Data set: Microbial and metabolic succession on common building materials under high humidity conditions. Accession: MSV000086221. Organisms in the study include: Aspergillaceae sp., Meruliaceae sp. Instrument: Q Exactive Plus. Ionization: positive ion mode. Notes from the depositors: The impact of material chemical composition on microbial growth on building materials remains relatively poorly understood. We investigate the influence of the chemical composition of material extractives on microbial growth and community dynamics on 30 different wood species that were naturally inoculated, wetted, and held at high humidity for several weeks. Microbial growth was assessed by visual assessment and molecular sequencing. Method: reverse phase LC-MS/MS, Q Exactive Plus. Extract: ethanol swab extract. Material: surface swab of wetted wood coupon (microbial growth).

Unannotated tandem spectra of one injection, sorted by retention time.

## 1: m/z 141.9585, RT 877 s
mass/charge & abundance \\
56.965 & 14 \\
61.007 & 83 \\
70.013 & 100 \\
77.020 & 5 \\
79.018 & 35 \\
102.013 & 4 \\
113.964 & 7 \\

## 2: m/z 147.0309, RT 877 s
mass/charge & abundance \\
64.927 & 16 \\
72.937 & 4 \\
100.076 & 9 \\
105.954 & 100 \\
106.004 & 11 \\
113.964 & 7 \\
123.964 & 33 \\
124.015 & 48 \\
130.008 & 8 \\
133.960 & 8 \\

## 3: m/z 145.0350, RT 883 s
mass/charge & abundance \\
62.929 & 17 \\
63.004 & 5 \\
72.009 & 6 \\
84.960 & 8 \\
100.075 & 8 \\
103.955 & 100 \\
104.008 & 47 \\
121.966 & 34 \\
122.019 & 42 \\
131.962 & 7 \\
136.035 & 4 \\

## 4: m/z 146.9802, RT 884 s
mass/charge & abundance \\
64.927 & 14 \\
72.937 & 4 \\
78.997 & 4 \\
100.075 & 11 \\
105.954 & 100 \\
106.004 & 14 \\
113.964 & 7 \\
123.964 & 33 \\
124.015 & 51 \\
130.008 & 6 \\
133.960 & 6 \\
138.031 & 4 \\
146.980 & 4 \\

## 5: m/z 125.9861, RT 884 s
mass/charge & abundance \\
67.935 & 9 \\
81.070 & 13 \\
84.937 & 7 \\
84.960 & 100 \\
85.945 & 7 \\
108.961 & 10 \\

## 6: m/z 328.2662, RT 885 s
mass/charge & abundance \\
75.026 & 73 \\
93.037 & 7 \\
98.984 & 49 \\
117.073 & 9 \\
172.862 & 8 \\
190.872 & 32 \\
208.883 & 36 \\
218.867 & 47 \\
236.878 & 35 \\
246.862 & 100 \\
264.872 & 42 \\
286.220 & 8 \\

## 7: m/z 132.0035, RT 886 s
mass/charge & abundance \\
72.937 & 49 \\
75.026 & 11 \\
78.999 & 35 \\
79.997 & 21 \\
88.004 & 44 \\
89.002 & 23 \\
98.961 & 7 \\
99.013 & 6 \\
105.070 & 7 \\
113.963 & 100 \\
114.965 & 22 \\
115.964 & 92 \\
117.959 & 46 \\
127.979 & 7 \\

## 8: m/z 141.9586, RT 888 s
mass/charge & abundance \\
56.965 & 8 \\
61.007 & 70 \\
70.013 & 100 \\
79.018 & 37 \\
102.013 & 7 \\
113.964 & 9 \\

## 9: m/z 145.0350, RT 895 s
mass/charge & abundance \\
62.929 & 16 \\
72.009 & 6 \\
84.960 & 16 \\
100.076 & 10 \\
103.955 & 100 \\
104.008 & 60 \\
121.966 & 31 \\
122.019 & 56 \\
131.962 & 5 \\
136.035 & 5 \\

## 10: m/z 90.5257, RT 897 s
mass/charge & abundance \\
56.965 & 100 \\
61.007 & 5 \\
70.012 & 5 \\
72.081 & 6 \\
